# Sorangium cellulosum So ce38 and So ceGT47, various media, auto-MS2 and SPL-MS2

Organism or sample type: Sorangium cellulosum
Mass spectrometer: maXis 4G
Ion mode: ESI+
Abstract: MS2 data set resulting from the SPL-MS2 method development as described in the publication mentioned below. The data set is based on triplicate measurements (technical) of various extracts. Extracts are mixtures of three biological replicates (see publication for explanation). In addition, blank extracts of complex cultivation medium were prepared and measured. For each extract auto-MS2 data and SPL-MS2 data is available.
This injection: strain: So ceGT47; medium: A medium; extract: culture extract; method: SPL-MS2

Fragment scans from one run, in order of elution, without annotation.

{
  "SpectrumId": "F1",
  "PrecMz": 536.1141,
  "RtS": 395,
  "productMz": [183.150,198.124,211.145,226.119,268.166,276.134,277.119,294.145,353.254,367.234,374.171,391.197,392.200,393.249],
  "i": [0.212,0.214,0.238,0.754,0.668,0.417,0.314,0.336,0.302,0.217,0.589,1.000,0.211,0.396]
}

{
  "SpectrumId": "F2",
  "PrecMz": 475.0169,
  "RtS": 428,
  "productMz": [169.098,188.071,201.123,205.098,229.119,235.107,282.181,292.130,316.165,351.202,369.212,376.186,388.150,473.237],
  "i": [0.356,1.000,0.201,0.568,0.219,0.250,0.348,0.430,0.219,0.219,0.173,0.190,0.164,0.167]
}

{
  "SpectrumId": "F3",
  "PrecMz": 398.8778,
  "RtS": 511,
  "productMz": [210.132,211.134,236.111,237.114,238.105,254.122,283.147,340.170],
  "i": [0.132,0.039,1.000,0.147,0.051,0.069,0.061,0.048]
}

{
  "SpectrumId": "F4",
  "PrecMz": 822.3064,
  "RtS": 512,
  "productMz": [188.056,236.111,237.114,293.098,293.132,294.133,311.109,380.165,398.173,506.192,567.209,568.211,585.221,586.227],
  "i": [0.125,0.655,0.122,0.877,1.000,0.254,0.271,0.130,0.118,0.107,0.419,0.136,0.663,0.258]
}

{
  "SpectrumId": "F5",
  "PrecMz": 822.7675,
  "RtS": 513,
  "productMz": [236.111,293.098,293.132,294.102,294.134,311.109,380.164,398.174,530.183,567.211,568.213,585.222,586.225,587.223],
  "i": [0.633,1.000,0.962,0.167,0.145,0.174,0.187,0.141,0.096,0.380,0.098,0.804,0.306,0.103]
}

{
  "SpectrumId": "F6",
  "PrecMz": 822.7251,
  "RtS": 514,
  "productMz": [236.111,237.114,293.098,293.132,294.101,294.135,311.108,380.164,398.173,530.182,567.212,568.215,585.222,586.224],
  "i": [0.538,0.092,0.937,1.000,0.097,0.181,0.216,0.168,0.114,0.113,0.430,0.133,0.767,0.200]
}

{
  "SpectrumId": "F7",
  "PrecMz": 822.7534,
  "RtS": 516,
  "productMz": [236.112,293.098,293.132,294.102,294.136,311.109,380.163,398.174,530.183,567.210,568.215,585.222,586.223,587.224],
  "i": [0.597,1.000,0.936,0.102,0.297,0.216,0.157,0.149,0.109,0.440,0.181,0.922,0.281,0.102]
}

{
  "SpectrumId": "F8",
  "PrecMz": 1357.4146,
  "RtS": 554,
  "productMz": [321.081,339.093,398.175,423.362,424.365,441.373,442.375,599.393,600.398,617.402,635.414,636.415,959.525,960.523],
  "i": [0.179,0.173,0.113,0.750,0.272,1.000,0.406,0.480,0.235,0.211,0.310,0.116,0.321,0.199]
}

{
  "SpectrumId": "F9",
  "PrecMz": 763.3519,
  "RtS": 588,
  "productMz": [203.180,217.196,221.191,236.110,247.206,293.132,382.180,383.331,405.351,423.362,424.364,441.372,442.376,599.394],
  "i": [0.127,0.084,0.071,0.241,0.078,0.254,0.090,0.078,0.119,1.000,0.150,0.881,0.129,0.107]
}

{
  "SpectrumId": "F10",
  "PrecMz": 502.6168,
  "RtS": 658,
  "productMz": [160.098,161.101,187.148,197.134,201.165,202.107,270.169,350.233,378.264,379.267,406.258,407.259,484.340,485.344],
  "i": [1.000,0.136,0.127,0.064,0.080,0.150,0.092,0.068,0.454,0.101,0.498,0.146,0.159,0.103]
}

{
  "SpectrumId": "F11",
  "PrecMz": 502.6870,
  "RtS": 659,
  "productMz": [160.098,161.101,187.148,202.108,215.144,270.170,350.233,360.252,378.264,379.267,406.258,407.260,484.342,485.345],
  "i": [1.000,0.142,0.069,0.181,0.076,0.110,0.067,0.069,0.517,0.120,0.393,0.149,0.160,0.094]
}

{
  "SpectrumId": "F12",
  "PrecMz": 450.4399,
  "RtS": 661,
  "productMz": [235.206,278.247,279.251,309.242,310.246,311.248],
  "i": [0.062,0.179,0.028,1.000,0.239,0.044]
}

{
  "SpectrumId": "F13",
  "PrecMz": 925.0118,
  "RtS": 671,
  "productMz": [224.128,322.202,440.316,441.298,443.324,458.326,459.329,476.336,477.339,478.345,516.369,517.370,838.962,917.091],
  "i": [0.056,0.034,0.061,0.062,0.040,0.483,0.177,1.000,0.287,0.046,0.071,0.043,0.036,0.033]
}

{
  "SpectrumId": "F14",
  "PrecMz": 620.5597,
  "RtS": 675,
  "productMz": [250.127,251.129,278.122,372.199,400.193,460.214,516.369,517.370,518.374,566.290,567.299,584.303,602.314,603.316],
  "i": [0.399,0.120,0.141,0.177,0.080,0.104,1.000,0.292,0.090,0.247,0.080,0.202,0.333,0.120]
}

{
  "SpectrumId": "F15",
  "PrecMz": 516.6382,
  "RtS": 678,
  "productMz": [173.097,187.148,197.132,199.149,207.102,213.092,215.143,233.154,235.099,273.147,297.185,315.194,343.191,419.204],
  "i": [0.425,0.824,0.434,0.580,0.580,0.479,1.000,0.568,0.658,0.878,0.500,0.479,1.000,0.565]
}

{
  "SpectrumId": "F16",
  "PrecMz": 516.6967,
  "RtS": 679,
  "productMz": [157.052,163.112,184.073,199.149,201.167,215.144,223.098,273.149,343.188,401.192,419.203,439.283,457.295,497.287],
  "i": [0.305,0.420,0.711,0.373,0.295,0.312,0.352,0.329,0.376,0.322,1.000,0.409,0.386,0.329]
}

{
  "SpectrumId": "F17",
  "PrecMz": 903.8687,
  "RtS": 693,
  "productMz": [216.061,280.264,311.258,312.261,313.266,452.277,453.280],
  "i": [0.033,0.034,1.000,0.189,0.049,0.190,0.088]
}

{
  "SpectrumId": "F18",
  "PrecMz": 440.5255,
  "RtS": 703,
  "productMz": [243.232,244.236,268.263,269.267,299.258,300.261],
  "i": [0.102,0.021,0.052,0.020,1.000,0.270]
}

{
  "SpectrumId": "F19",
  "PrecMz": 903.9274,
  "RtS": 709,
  "productMz": [216.063,280.265,311.258,312.261,313.263,391.223,434.265,435.270,452.276,453.280,454.279],
  "i": [0.033,0.049,0.503,0.115,0.020,0.055,0.192,0.059,1.000,0.283,0.041]
}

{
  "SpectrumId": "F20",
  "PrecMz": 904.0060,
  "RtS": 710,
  "productMz": [216.063,280.264,311.258,312.262,391.224,434.266,435.269,452.277,453.279,454.283],
  "i": [0.030,0.033,0.429,0.100,0.070,0.158,0.047,1.000,0.208,0.047]
}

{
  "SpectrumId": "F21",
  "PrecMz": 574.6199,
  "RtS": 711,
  "productMz": [182.082,216.087,228.087,229.091,244.081,258.097,324.144,452.277,453.282,460.233,461.237,538.317,556.324,557.332],
  "i": [0.164,0.114,1.000,0.100,0.124,0.206,0.084,0.244,0.099,0.156,0.095,0.179,0.236,0.108]
}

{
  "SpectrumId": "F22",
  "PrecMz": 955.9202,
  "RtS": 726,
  "productMz": [306.279,337.273,338.276,339.279,478.292,479.294],
  "i": [0.027,1.000,0.284,0.037,0.336,0.123]
}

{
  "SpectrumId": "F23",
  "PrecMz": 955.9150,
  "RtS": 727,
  "productMz": [216.065,306.278,337.273,338.277,339.280,460.275,478.292,479.293,480.298,520.340],
  "i": [0.026,0.030,1.000,0.230,0.026,0.026,0.376,0.110,0.038,0.025]
}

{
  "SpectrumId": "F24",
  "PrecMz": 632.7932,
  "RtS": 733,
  "productMz": [222.094,250.126,251.129,278.121,396.197,414.209,424.193,442.203,460.214,560.317,578.329,596.338,597.343,614.349],
  "i": [0.108,1.000,0.166,0.323,0.078,0.073,0.137,0.158,0.166,0.101,0.117,0.243,0.105,0.162]
}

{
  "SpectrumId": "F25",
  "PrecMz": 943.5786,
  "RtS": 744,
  "productMz": [294.281,325.274,326.275,337.274,338.277,417.240,448.284,460.281,461.280,466.292,467.294,478.292,479.294,520.341],
  "i": [0.095,0.402,0.104,0.651,0.108,0.115,0.120,0.395,0.093,0.928,0.229,1.000,0.292,0.098]
}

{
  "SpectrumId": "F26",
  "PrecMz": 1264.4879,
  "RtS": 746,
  "productMz": [250.126,460.214,560.316,578.330,579.332,596.341,597.344,598.342,614.351,615.354,616.353,617.355],
  "i": [0.033,0.031,0.022,0.079,0.033,0.662,0.278,0.069,1.000,0.359,0.114,0.027]
}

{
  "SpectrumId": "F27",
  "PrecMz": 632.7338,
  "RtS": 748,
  "productMz": [250.127,251.130,278.121,354.188,372.199,414.209,442.204,460.215,578.329,579.333,596.340,597.343,614.351,615.354],
  "i": [1.000,0.149,0.235,0.133,0.133,0.080,0.114,0.204,0.197,0.082,0.396,0.133,0.310,0.132]
}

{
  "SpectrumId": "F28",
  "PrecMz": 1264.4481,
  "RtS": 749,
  "productMz": [250.126,278.121,460.213,560.319,561.318,578.328,579.331,596.340,597.342,598.341,614.351,615.353,616.353,617.352],
  "i": [0.075,0.042,0.059,0.034,0.030,0.138,0.060,0.762,0.291,0.075,1.000,0.377,0.128,0.043]
}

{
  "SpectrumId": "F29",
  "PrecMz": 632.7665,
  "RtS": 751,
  "productMz": [250.126,251.128,278.122,354.189,414.210,442.202,460.213,560.318,578.330,579.333,596.339,597.341,614.350,615.353],
  "i": [1.000,0.163,0.327,0.115,0.106,0.162,0.230,0.110,0.307,0.140,0.419,0.146,0.373,0.163]
}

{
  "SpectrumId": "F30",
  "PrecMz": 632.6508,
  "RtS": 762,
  "productMz": [250.127,251.130,278.122,354.188,372.199,396.196,442.204,460.216,578.329,579.332,596.338,597.342,614.349,615.351],
  "i": [1.000,0.164,0.305,0.166,0.137,0.171,0.128,0.190,0.172,0.127,0.321,0.211,0.366,0.140]
}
